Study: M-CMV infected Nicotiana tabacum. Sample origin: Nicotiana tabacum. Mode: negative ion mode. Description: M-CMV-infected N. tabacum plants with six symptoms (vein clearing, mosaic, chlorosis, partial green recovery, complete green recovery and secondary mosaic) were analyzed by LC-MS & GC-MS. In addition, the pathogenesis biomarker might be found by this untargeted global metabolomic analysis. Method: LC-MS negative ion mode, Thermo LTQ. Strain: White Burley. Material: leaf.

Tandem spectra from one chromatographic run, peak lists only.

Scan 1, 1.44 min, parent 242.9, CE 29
mzs: [170.9, 162.9, 96.9, 164.0, 171.9, 200.1]
intensities: [100, 87, 6, 3, 2, 2]

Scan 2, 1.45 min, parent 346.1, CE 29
mzs: [210.8, 211.9]
intensities: [100, 4]

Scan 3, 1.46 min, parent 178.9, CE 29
mzs: [133.0, 160.9, 134.8, 142.8, 88.7, 118.8, 130.9, 134.1, 149.0, 112.9, 86.7, 106.7, 178.9, 151.0, 136.0, 140.8, 127.9, 148.1]
intensities: [100, 98, 77, 55, 35, 30, 17, 11, 11, 7, 6, 6, 6, 5, 5, 4, 4, 3]

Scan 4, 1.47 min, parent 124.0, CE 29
mzs: [61.6, 79.6, 123.9, 104.9, 78.7, 103.9, 92.1]
intensities: [100, 74, 29, 11, 6, 3, 2]

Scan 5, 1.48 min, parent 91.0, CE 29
mzs: [90.7, 75.9, 72.9]
intensities: [100, 1, 1]

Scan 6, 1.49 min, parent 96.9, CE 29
mzs: [96.8, 52.7, 78.9]
intensities: [100, 3, 1]

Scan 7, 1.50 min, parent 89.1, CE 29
mzs: [88.7, 87.8]
intensities: [100, 12]

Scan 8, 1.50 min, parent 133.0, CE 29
mzs: [133.0, 114.9]
intensities: [100, 1]

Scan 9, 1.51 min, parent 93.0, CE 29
mzs: [92.8, 73.9]
intensities: [100, 1]

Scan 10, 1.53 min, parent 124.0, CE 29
mzs: [61.8, 79.6, 123.8, 104.8, 103.8, 91.8, 92.8, 105.9]
intensities: [100, 82, 25, 12, 4, 4, 3, 3]

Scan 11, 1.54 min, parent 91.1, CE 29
mzs: [90.7, 89.7]
intensities: [100, 9]

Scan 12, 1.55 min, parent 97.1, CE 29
mzs: [52.7]
intensities: [100]

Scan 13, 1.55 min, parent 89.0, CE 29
mzs: [88.8, 74.8]
intensities: [100, 1]

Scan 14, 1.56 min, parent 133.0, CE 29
mzs: [133.0, 114.8]
intensities: [100, 2]

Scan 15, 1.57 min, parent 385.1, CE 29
mzs: [222.9]
intensities: [100]

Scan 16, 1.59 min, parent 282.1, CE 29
mzs: [149.8, 150.9, 132.8]
intensities: [100, 7, 4]

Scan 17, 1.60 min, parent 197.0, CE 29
mzs: [61.7]
intensities: [100]

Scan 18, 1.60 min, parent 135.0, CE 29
mzs: [134.8, 107.0, 92.1, 91.0, 105.9]
intensities: [100, 1, 1, 1, 1]

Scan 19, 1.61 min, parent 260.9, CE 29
mzs: [217.1, 174.9]
intensities: [100, 58]

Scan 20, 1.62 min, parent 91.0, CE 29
mzs: [90.8, 77.0, 88.1]
intensities: [100, 1, 1]

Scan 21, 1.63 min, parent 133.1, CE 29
mzs: [132.8, 114.9]
intensities: [100, 3]

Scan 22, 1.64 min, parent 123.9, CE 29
mzs: [61.7, 79.8, 123.8, 79.2, 104.8, 103.9, 59.7]
intensities: [100, 66, 33, 19, 11, 4, 3]

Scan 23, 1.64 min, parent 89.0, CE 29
mzs: [88.8, 74.8]
intensities: [100, 1]

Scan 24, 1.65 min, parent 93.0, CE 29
mzs: [92.8, 60.9, 91.1, 62.0, 89.9]
intensities: [100, 1, 1, 1, 1]

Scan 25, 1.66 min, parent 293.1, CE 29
mzs: [130.8, 173.1, 131.8, 112.8, 100.8, 118.9, 249.2, 178.8, 143.0, 185.0, 88.8, 160.8]
intensities: [100, 9, 8, 7, 3, 3, 3, 2, 2, 2, 2, 2]

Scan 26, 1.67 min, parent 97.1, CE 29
mzs: [96.8, 52.8, 66.9]
intensities: [100, 3, 1]

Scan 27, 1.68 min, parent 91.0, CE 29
mzs: [90.9, 89.9]
intensities: [100, 11]

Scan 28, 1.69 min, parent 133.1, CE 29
mzs: [132.9, 115.0]
intensities: [100, 3]

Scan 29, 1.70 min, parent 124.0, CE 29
mzs: [61.8, 79.6, 123.7, 104.8, 104.1, 105.9, 91.8, 93.7]
intensities: [100, 93, 34, 13, 6, 5, 3, 2]

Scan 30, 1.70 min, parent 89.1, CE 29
mzs: [88.8, 74.7, 70.9]
intensities: [100, 2, 1]

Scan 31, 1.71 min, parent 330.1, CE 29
mzs: [312.1, 313.2]
intensities: [100, 9]

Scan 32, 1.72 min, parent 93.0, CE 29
mzs: [92.8, 60.8]
intensities: [100, 1]

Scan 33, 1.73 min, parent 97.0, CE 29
mzs: [96.7, 52.8]
intensities: [100, 2]

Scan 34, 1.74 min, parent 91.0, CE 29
mzs: [90.8, 70.9, 61.0, 75.0, 60.0]
intensities: [100, 1, 1, 1, 1]

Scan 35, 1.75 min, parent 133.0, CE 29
mzs: [132.9, 114.9]
intensities: [100, 4]

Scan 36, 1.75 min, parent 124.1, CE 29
mzs: [61.6, 79.5, 123.9, 104.9, 103.9, 105.9, 92.2, 59.6, 91.4, 92.9]
intensities: [100, 81, 25, 10, 6, 5, 2, 2, 2, 2]

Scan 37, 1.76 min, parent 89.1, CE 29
mzs: [88.8, 74.8, 70.9, 75.9]
intensities: [100, 1, 1, 1]

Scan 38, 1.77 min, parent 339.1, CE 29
mzs: [207.0, 208.1, 130.9, 161.0, 112.8, 148.8, 100.9]
intensities: [100, 6, 5, 5, 3, 3, 3]

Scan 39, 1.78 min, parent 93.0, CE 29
mzs: [92.8, 77.0]
intensities: [100, 1]

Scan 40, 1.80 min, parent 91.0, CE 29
mzs: [90.7, 89.1]
intensities: [100, 2]

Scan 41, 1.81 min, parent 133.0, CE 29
mzs: [132.9, 114.8]
intensities: [100, 4]

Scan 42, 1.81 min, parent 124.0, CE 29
mzs: [61.8, 79.9, 123.7, 79.2, 104.8, 103.7, 91.9, 78.2, 61.0, 92.9]
intensities: [100, 51, 32, 27, 12, 5, 5, 4, 3, 3]

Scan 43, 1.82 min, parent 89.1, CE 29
mzs: [88.8, 74.8]
intensities: [100, 1]

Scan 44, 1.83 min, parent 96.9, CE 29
mzs: [96.7, 52.8]
intensities: [100, 3]

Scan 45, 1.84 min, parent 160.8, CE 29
mzs: [116.8, 130.8, 161.0, 132.9, 100.9, 143.0, 112.9, 96.9, 72.8, 88.8, 98.9, 74.7]
intensities: [100, 15, 11, 10, 9, 7, 5, 5, 4, 4, 2, 2]

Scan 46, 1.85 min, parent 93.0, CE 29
mzs: [92.8, 60.0]
intensities: [100, 1]

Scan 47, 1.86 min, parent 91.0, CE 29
mzs: [90.8, 75.9, 59.9, 59.0]
intensities: [100, 1, 1, 1]

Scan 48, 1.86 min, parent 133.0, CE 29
mzs: [132.9, 114.8]
intensities: [100, 4]

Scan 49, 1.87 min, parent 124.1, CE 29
mzs: [79.7, 61.7, 123.9, 104.9, 91.8, 92.9, 104.0, 59.7, 78.2, 108.9]
intensities: [100, 99, 28, 10, 4, 4, 3, 3, 3, 3]

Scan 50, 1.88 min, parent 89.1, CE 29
mzs: [88.8, 74.8, 59.0]
intensities: [100, 1, 1]

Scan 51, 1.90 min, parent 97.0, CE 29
mzs: [96.7, 52.8]
intensities: [100, 3]

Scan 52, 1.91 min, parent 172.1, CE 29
mzs: [154.0, 171.9, 153.0, 72.8]
intensities: [100, 97, 45, 3]

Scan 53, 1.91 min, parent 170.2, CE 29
mzs: [152.9, 151.9, 170.0, 154.0, 71.7]
intensities: [100, 43, 22, 5, 4]

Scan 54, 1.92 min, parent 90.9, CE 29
mzs: [90.8, 88.9, 72.9, 77.0]
intensities: [100, 1, 1, 1]

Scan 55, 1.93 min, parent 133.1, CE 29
mzs: [132.9, 114.8]
intensities: [100, 6]

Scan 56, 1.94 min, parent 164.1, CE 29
mzs: [147.0, 163.9, 147.9, 71.8]
intensities: [100, 81, 4, 3]

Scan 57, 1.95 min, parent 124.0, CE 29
mzs: [61.9, 79.6, 124.0, 104.9, 103.7, 91.9, 92.9, 105.8, 59.8]
intensities: [100, 75, 34, 13, 6, 4, 4, 4, 3]

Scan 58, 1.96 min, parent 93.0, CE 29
mzs: [92.8, 91.9]
intensities: [100, 7]

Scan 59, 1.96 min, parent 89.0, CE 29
mzs: [88.7, 74.7]
intensities: [100, 1]

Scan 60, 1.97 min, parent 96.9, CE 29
mzs: [96.7, 52.8]
intensities: [100, 3]
